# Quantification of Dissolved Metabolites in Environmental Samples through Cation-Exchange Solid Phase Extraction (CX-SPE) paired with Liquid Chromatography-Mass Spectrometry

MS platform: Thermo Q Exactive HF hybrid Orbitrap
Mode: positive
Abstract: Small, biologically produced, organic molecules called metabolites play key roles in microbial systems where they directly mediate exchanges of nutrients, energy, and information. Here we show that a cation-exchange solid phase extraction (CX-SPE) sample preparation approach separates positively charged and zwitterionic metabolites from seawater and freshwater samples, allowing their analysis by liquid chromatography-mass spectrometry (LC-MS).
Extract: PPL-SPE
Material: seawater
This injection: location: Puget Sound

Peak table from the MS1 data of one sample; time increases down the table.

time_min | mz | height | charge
9.41 | 143.154 | 2.9e4 | -
9.41 | 243.134 | 2.6e4 | -
9.41 | 150.112 | 1.9e4 | -
9.41 | 124.041 | 1.8e4 | -
9.42 | 139.098 | 6.9e4 | -
9.42 | 464.992 | 3.5e4 | -
9.42 | 152.057 | 3.4e4 | -
9.42 | 187.144 | 3.0e4 | -
9.42 | 445.383 | 2.9e4 | -
9.42 | 227.195 | 2.4e4 | -
9.42 | 154.086 | 2.3e4 | -
9.42 | 284.099 | 1.8e4 | -
9.44 | 340.123 | 3.1e4 | -
9.44 | 397.973 | 2.2e4 | -
9.44 | 219.047 | 2.0e4 | -
9.44 | 92.071 | 2.0e4 | -
9.44 | 138.055 | 1.9e4 | -
9.46 | 236.081 | 4.3e4 | -
9.46 | 656.252 | 4.1e4 | -
9.46 | 127.061 | 2.1e4 | -
9.46 | 245.150 | 2.1e4 | -
9.46 | 386.180 | 1.6e4 | -
9.47 | 119.090 | 2.8e4 | -
9.47 | 416.215 | 2.3e4 | -
9.47 | 722.509 | 2.2e4 | -
9.49 | 198.149 | 1.9e4 | -
9.50 | 216.095 | 3.1e4 | -
9.50 | 152.071 | 2.0e4 | -
9.50 | 166.064 | 1.9e4 | -
9.52 | 127.073 | 1.1e5 | -
9.52 | 413.987 | 8.1e4 | -
9.52 | 275.103 | 2.3e4 | -
9.52 | 148.112 | 2.0e4 | -
9.52 | 540.230 | 1.8e4 | -
9.52 | 268.154 | 1.8e4 | -
9.52 | 229.072 | 1.6e4 | -
9.52 | 336.180 | 1.5e4 | -
9.52 | 113.060 | 1.5e4 | -
9.53 | 135.044 | 2.4e4 | -
9.53 | 77.039 | 1.6e4 | -
9.55 | 105.045 | 9.9e4 | -
9.55 | 145.076 | 3.1e4 | -
9.55 | 313.142 | 1.9e4 | -
9.55 | 344.134 | 1.6e4 | -
9.56 | 227.175 | 1.9e4 | -
9.56 | 401.207 | 1.9e4 | -
9.56 | 281.113 | 1.6e4 | -
9.58 | 353.936 | 5.8e4 | -
9.58 | 474.144 | 3.3e4 | -
9.58 | 442.274 | 3.0e4 | -
9.58 | 466.990 | 2.8e4 | -
9.58 | 561.082 | 1.8e4 | -
9.58 | 191.129 | 1.7e4 | -
9.58 | 128.071 | 1.6e4 | -
9.60 | 106.053 | 6.1e4 | -
9.60 | 133.063 | 2.6e4 | -
9.60 | 124.041 | 2.2e4 | -
9.60 | 209.154 | 1.9e4 | -
9.60 | 266.173 | 1.9e4 | -
9.60 | 288.144 | 1.6e4 | -
9.60 | 167.129 | 1.6e4 | -
9.60 | 155.129 | 1.5e4 | -
9.61 | 339.621 | 9.6e4 | -
9.61 | 539.227 | 6.7e4 | -
9.61 | 467.147 | 2.8e4 | -
9.61 | 268.117 | 2.0e4 | -
9.61 | 340.619 | 1.7e4 | -
9.61 | 154.050 | 1.7e4 | -
9.61 | 401.248 | 1.7e4 | -
9.63 | 212.033 | 9.5e4 | -
9.63 | 312.275 | 3.0e4 | -
9.63 | 148.097 | 2.7e4 | -
9.63 | 448.193 | 2.0e4 | -
9.63 | 348.165 | 1.7e4 | -
9.63 | 136.076 | 1.6e4 | -
9.64 | 351.991 | 1.7e4 | -
9.64 | 265.118 | 1.6e4 | -
9.64 | 164.082 | 1.6e4 | -
9.66 | 106.053 | 5.5e4 | -
9.66 | 237.076 | 2.9e4 | -
9.66 | 251.223 | 2.1e4 | -
9.66 | 124.040 | 2.0e4 | -
9.66 | 275.277 | 1.8e4 | -
9.66 | 312.040 | 1.6e4 | -
9.67 | 106.087 | 9.7e4 | -
9.67 | 105.045 | 9.0e4 | -
9.67 | 445.666 | 2.7e4 | -
9.67 | 113.082 | 2.7e4 | -
9.67 | 275.091 | 2.3e4 | -
9.67 | 134.118 | 1.8e4 | -
9.67 | 400.887 | 1.6e4 | -
9.69 | 302.305 | 1.6e4 | -
9.71 | 281.149 | 1.5e4 | -
9.72 | 561.209 | 2.2e4 | -
9.72 | 429.198 | 1.7e4 | -
9.74 | 166.086 | 6.8e4 | -
9.74 | 105.074 | 6.5e4 | -
9.74 | 154.086 | 2.1e4 | -
9.74 | 150.112 | 1.8e4 | -
9.74 | 229.199 | 1.8e4 | -
9.74 | 358.161 | 1.5e4 | -
9.75 | 213.094 | 1.1e5 | -
9.75 | 352.047 | 2.6e4 | -
9.75 | 227.139 | 2.1e4 | -
9.75 | 314.017 | 2.0e4 | -
9.75 | 214.126 | 1.8e4 | -
9.75 | 98.097 | 1.7e4 | -
9.75 | 220.154 | 1.6e4 | -
9.75 | 108.081 | 1.5e4 | -
9.77 | 105.045 | 1.0e5 | -
9.77 | 409.104 | 2.6e4 | -
9.77 | 99.075 | 1.9e4 | -
9.78 | 135.102 | 1.5e4 | -
9.78 | 103.956 | 1.5e4 | -
9.80 | 97.065 | 1.9e4 | -
9.80 | 414.176 | 1.8e4 | -
9.82 | 252.049 | 6.7e4 | -
9.82 | 369.101 | 2.6e4 | -
9.82 | 216.066 | 2.4e4 | -
9.82 | 315.300 | 2.3e4 | -
9.82 | 93.034 | 2.3e4 | -
9.82 | 245.150 | 1.8e4 | -
9.83 | 193.095 | 9.2e4 | -
9.83 | 461.139 | 4.3e4 | -
9.83 | 190.144 | 3.8e4 | -
9.83 | 133.063 | 3.0e4 | -
9.83 | 384.221 | 2.7e4 | -
9.83 | 407.050 | 1.8e4 | -
9.85 | 240.108 | 6.6e4 | -
9.85 | 142.123 | 2.7e4 | -
9.85 | 222.113 | 2.1e4 | -
9.85 | 245.063 | 1.9e4 | -
9.85 | 171.073 | 1.8e4 | -
9.85 | 194.128 | 1.6e4 | -
9.86 | 105.045 | 8.4e4 | -
9.86 | 99.067 | 6.7e4 | -
9.86 | 178.108 | 6.5e4 | -
9.86 | 193.108 | 6.3e4 | -
9.86 | 225.086 | 6.2e4 | -
9.86 | 170.092 | 5.9e4 | -
9.86 | 106.053 | 5.1e4 | -
9.86 | 220.119 | 4.9e4 | -
9.86 | 207.124 | 4.7e4 | -
9.86 | 191.093 | 3.5e4 | -
9.86 | 234.134 | 2.8e4 | -
9.86 | 261.121 | 2.6e4 | -
9.86 | 200.103 | 2.3e4 | -
9.86 | 159.113 | 2.2e4 | -
9.86 | 408.165 | 1.9e4 | -
9.86 | 224.092 | 1.9e4 | -
9.88 | 151.098 | 1.1e5 | -
9.88 | 117.066 | 1.1e5 | -
9.88 | 100.087 | 9.9e4 | -
9.88 | 169.108 | 9.5e4 | -
9.88 | 116.082 | 9.3e4 | -
9.88 | 142.097 | 9.3e4 | -
9.88 | 153.113 | 8.6e4 | -
9.88 | 144.113 | 8.4e4 | -
9.88 | 155.093 | 8.4e4 | -
9.88 | 150.103 | 8.4e4 | -
9.88 | 139.098 | 7.6e4 | -
9.88 | 123.067 | 7.2e4 | -
9.88 | 168.113 | 7.2e4 | -
9.88 | 181.108 | 6.8e4 | -
9.88 | 128.118 | 6.7e4 | -
9.88 | 117.102 | 6.5e4 | -
9.88 | 179.093 | 6.0e4 | -
9.88 | 156.113 | 5.7e4 | -
9.88 | 141.077 | 5.6e4 | -
9.88 | 175.098 | 5.2e4 | -
9.88 | 140.118 | 4.5e4 | -
9.88 | 152.118 | 4.3e4 | -
9.88 | 160.108 | 4.2e4 | -
9.88 | 129.041 | 4.1e4 | -
9.88 | 202.108 | 3.7e4 | -
9.88 | 155.129 | 3.6e4 | -
9.88 | 155.081 | 3.2e4 | -
9.88 | 216.124 | 2.8e4 | -
9.88 | 180.113 | 2.8e4 | -
9.88 | 99.075 | 2.8e4 | -
9.88 | 247.129 | 2.7e4 | -
9.88 | 121.076 | 2.6e4 | -
9.88 | 124.041 | 2.4e4 | -
9.88 | 128.071 | 2.2e4 | -
9.88 | 168.077 | 2.2e4 | -
9.89 | 152.029 | 6.1e4 | -
9.89 | 135.066 | 1.9e4 | -
9.91 | 174.011 | 5.5e4 | -
9.91 | 227.195 | 2.2e4 | -
9.91 | 399.347 | 1.7e4 | -
9.91 | 229.072 | 1.6e4 | -
9.91 | 203.052 | 1.5e4 | -
9.93 | 313.142 | 2.1e4 | -
9.94 | 370.962 | 3.2e4 | -
9.94 | 385.098 | 2.9e4 | -
9.94 | 113.060 | 1.9e4 | -
9.94 | 112.040 | 1.8e4 | -
9.94 | 181.097 | 1.6e4 | -
9.96 | 162.112 | 2.5e4 | -
9.96 | 98.985 | 1.7e4 | -
9.97 | 441.270 | 1.0e5 | -
9.97 | 273.145 | 4.8e4 | -
9.97 | 347.145 | 3.4e4 | -
9.97 | 136.076 | 1.9e4 | -
9.97 | 274.187 | 1.9e4 | -
9.99 | 432.238 | 3.0e4 | -
9.99 | 369.102 | 2.1e4 | -
9.99 | 120.081 | 1.7e4 | -
9.99 | 138.055 | 1.7e4 | -
9.99 | 157.134 | 1.6e4 | -
10.00 | 106.053 | 4.7e4 | -
10.00 | 86.097 | 2.0e4 | -
10.00 | 135.102 | 1.6e4 | -
10.02 | 124.041 | 2.3e4 | -
10.02 | 108.081 | 2.1e4 | -
10.02 | 227.175 | 1.8e4 | -
10.02 | 222.113 | 1.6e4 | -
10.02 | 407.050 | 1.6e4 | -
10.04 | 158.154 | 4.8e4 | -
10.04 | 200.164 | 1.5e4 | -
10.05 | 150.112 | 2.1e4 | -
10.05 | 335.158 | 2.1e4 | -
10.05 | 266.172 | 2.0e4 | -
10.05 | 269.035 | 2.0e4 | -
10.05 | 158.118 | 1.6e4 | -
10.05 | 411.260 | 1.5e4 | -
10.07 | 140.986 | 1.7e4 | -
10.07 | 351.991 | 1.6e4 | -
10.08 | 225.073 | 5.4e4 | -
10.08 | 106.053 | 4.9e4 | -
10.08 | 540.230 | 1.9e4 | -
10.08 | 251.223 | 1.5e4 | -
10.10 | 146.117 | 5.1e4 | -
10.10 | 329.280 | 2.7e4 | -
10.10 | 313.996 | 2.0e4 | -
10.10 | 368.600 | 1.6e4 | -
10.12 | 74.080 | 1.9e4 | -
10.15 | 121.029 | 2.1e4 | -
10.16 | 246.108 | 5.4e4 | -
10.18 | 128.107 | 2.9e4 | -
10.18 | 279.159 | 2.0e4 | -
10.18 | 216.066 | 1.7e4 | -
10.18 | 82.014 | 1.6e4 | -
10.19 | 106.053 | 4.7e4 | -
10.21 | 150.102 | 1.2e5 | -
10.21 | 156.077 | 1.2e5 | -
10.21 | 151.098 | 1.1e5 | -
10.21 | 168.113 | 1.1e5 | -
10.21 | 144.113 | 1.0e5 | -
10.21 | 153.113 | 1.0e5 | -
10.21 | 142.097 | 1.0e5 | -
10.21 | 117.102 | 9.7e4 | -
10.21 | 169.108 | 9.7e4 | -
10.21 | 128.118 | 8.8e4 | -
10.21 | 155.093 | 8.7e4 | -
10.21 | 139.097 | 8.6e4 | -
10.21 | 114.066 | 8.6e4 | -
10.21 | 116.082 | 8.2e4 | -
10.21 | 156.113 | 7.9e4 | -
10.21 | 152.118 | 7.3e4 | -
10.21 | 123.067 | 7.3e4 | -
10.21 | 167.093 | 7.0e4 | -
10.21 | 99.067 | 6.8e4 | -
10.21 | 179.093 | 6.7e4 | -
10.21 | 100.051 | 6.3e4 | -
10.21 | 140.118 | 6.3e4 | -
10.21 | 181.108 | 6.3e4 | -
10.21 | 193.108 | 6.2e4 | -
10.21 | 208.119 | 6.0e4 | -
10.21 | 170.092 | 5.9e4 | -
10.21 | 155.129 | 5.4e4 | -
10.21 | 170.129 | 5.2e4 | -
10.21 | 195.123 | 5.1e4 | -
10.21 | 141.102 | 5.1e4 | -
10.21 | 164.093 | 5.0e4 | -
10.21 | 178.108 | 5.0e4 | -
10.21 | 381.109 | 4.9e4 | -
10.21 | 158.092 | 4.3e4 | -
10.21 | 167.129 | 4.3e4 | -
10.21 | 89.035 | 4.1e4 | -
10.21 | 113.082 | 4.0e4 | -
10.21 | 202.108 | 4.0e4 | -
10.21 | 127.098 | 3.9e4 | -
10.21 | 177.113 | 3.9e4 | -
10.21 | 197.103 | 3.7e4 | -
10.21 | 134.071 | 3.7e4 | -
10.21 | 180.113 | 3.5e4 | -
10.21 | 155.081 | 3.4e4 | -
10.21 | 220.119 | 3.4e4 | -
10.21 | 216.124 | 3.2e4 | -
10.21 | 199.119 | 3.2e4 | -
10.21 | 197.140 | 3.1e4 | -
10.21 | 154.134 | 3.1e4 | -
10.21 | 86.072 | 3.1e4 | -
10.21 | 182.129 | 3.1e4 | -
10.21 | 200.103 | 3.0e4 | -
10.21 | 168.077 | 3.0e4 | -
10.21 | 209.103 | 2.9e4 | -
10.21 | 206.103 | 2.9e4 | -
10.21 | 236.149 | 2.9e4 | -
10.21 | 127.061 | 2.8e4 | -
10.21 | 142.061 | 2.8e4 | -
10.21 | 164.082 | 2.8e4 | -
10.21 | 161.092 | 2.7e4 | -
10.21 | 135.066 | 2.6e4 | -
10.21 | 169.097 | 2.6e4 | -
10.21 | 164.118 | 2.4e4 | -
10.21 | 218.103 | 2.4e4 | -
10.21 | 204.124 | 2.4e4 | -
10.21 | 218.139 | 1.7e4 | -
10.21 | 153.066 | 1.5e4 | -
10.23 | 105.045 | 8.8e4 | -
10.23 | 226.122 | 7.0e4 | -
10.23 | 121.076 | 1.9e4 | -
10.23 | 89.060 | 1.8e4 | -
10.23 | 281.149 | 1.6e4 | -
10.23 | 200.164 | 1.6e4 | -
10.24 | 166.975 | 5.9e4 | -
10.24 | 119.082 | 4.5e4 | -
10.24 | 131.126 | 2.7e4 | -
10.24 | 397.398 | 2.1e4 | -
10.24 | 185.165 | 2.0e4 | -
10.24 | 170.117 | 1.9e4 | -
10.24 | 576.192 | 1.8e4 | -
10.24 | 561.208 | 1.8e4 | -
10.24 | 212.258 | 1.7e4 | -
10.26 | 124.041 | 2.6e4 | -
10.28 | 139.098 | 3.9e4 | -
10.28 | 137.107 | 1.9e4 | -
10.28 | 152.070 | 1.6e4 | -
10.28 | 98.097 | 1.6e4 | -
10.28 | 227.139 | 1.5e4 | -
10.28 | 101.035 | 1.5e4 | -
10.29 | 167.154 | 2.8e4 | -
10.29 | 132.077 | 2.2e4 | -
10.29 | 122.006 | 1.5e4 | -
10.31 | 492.323 | 2.1e4 | -
10.31 | 722.509 | 2.0e4 | -
10.31 | 399.347 | 1.5e4 | -
10.32 | 189.087 | 1.9e4 | -
10.32 | 302.305 | 1.8e4 | -
10.32 | 103.051 | 1.7e4 | -
10.34 | 136.021 | 5.3e4 | -
10.34 | 187.144 | 2.6e4 | -
10.34 | 84.081 | 2.5e4 | -
10.34 | 133.063 | 2.5e4 | -
10.34 | 149.060 | 1.9e4 | -
10.35 | 106.053 | 4.6e4 | -
10.35 | 97.065 | 1.8e4 | -
10.35 | 233.112 | 1.7e4 | -
10.35 | 115.964 | 1.5e4 | -
10.39 | 369.101 | 2.3e4 | -
10.39 | 313.143 | 1.8e4 | -
10.39 | 430.022 | 1.7e4 | -
10.39 | 134.118 | 1.6e4 | -
10.40 | 448.193 | 3.4e4 | -
10.40 | 384.221 | 1.9e4 | -
10.40 | 98.985 | 1.7e4 | -
10.42 | 102.128 | 9.1e4 | -
10.42 | 245.150 | 1.8e4 | -
10.42 | 180.102 | 1.7e4 | -
10.43 | 105.045 | 8.3e4 | -
10.43 | 195.076 | 2.2e4 | -
10.45 | 130.097 | 8.6e4 | -
10.45 | 169.108 | 3.9e4 | -
10.45 | 155.093 | 3.0e4 | -
10.45 | 184.108 | 2.5e4 | -
10.45 | 475.704 | 2.3e4 | -
10.45 | 164.093 | 2.2e4 | -
10.45 | 183.124 | 2.0e4 | -
10.45 | 112.095 | 2.0e4 | -
10.45 | 177.113 | 1.9e4 | -
10.45 | 127.061 | 1.8e4 | -
10.45 | 191.092 | 1.7e4 | -
10.45 | 86.072 | 1.7e4 | -
10.45 | 154.134 | 1.5e4 | -
10.46 | 116.082 | 5.7e4 | -
10.46 | 124.041 | 3.4e4 | -
10.46 | 158.092 | 2.5e4 | -
10.46 | 466.990 | 2.1e4 | -
10.46 | 341.086 | 1.7e4 | -
10.46 | 178.108 | 1.7e4 | -
10.46 | 114.055 | 1.6e4 | -
10.46 | 176.139 | 1.6e4 | -
10.48 | 130.134 | 2.2e4 | -
10.48 | 227.193 | 1.6e4 | -
10.51 | 159.113 | 1.8e4 | -
10.51 | 101.079 | 1.5e4 | -
10.53 | 105.045 | 8.0e4 | -
10.53 | 133.063 | 2.5e4 | -
10.53 | 314.017 | 2.5e4 | -
10.53 | 202.108 | 1.9e4 | -
10.53 | 186.221 | 1.8e4 | -
10.53 | 424.185 | 1.6e4 | -
10.53 | 407.050 | 1.5e4 | -
10.54 | 77.039 | 1.7e4 | -
10.54 | 505.120 | 1.7e4 | -
10.56 | 180.102 | 1.9e4 | -
10.57 | 232.061 | 1.8e4 | -
10.59 | 239.149 | 2.0e4 | -
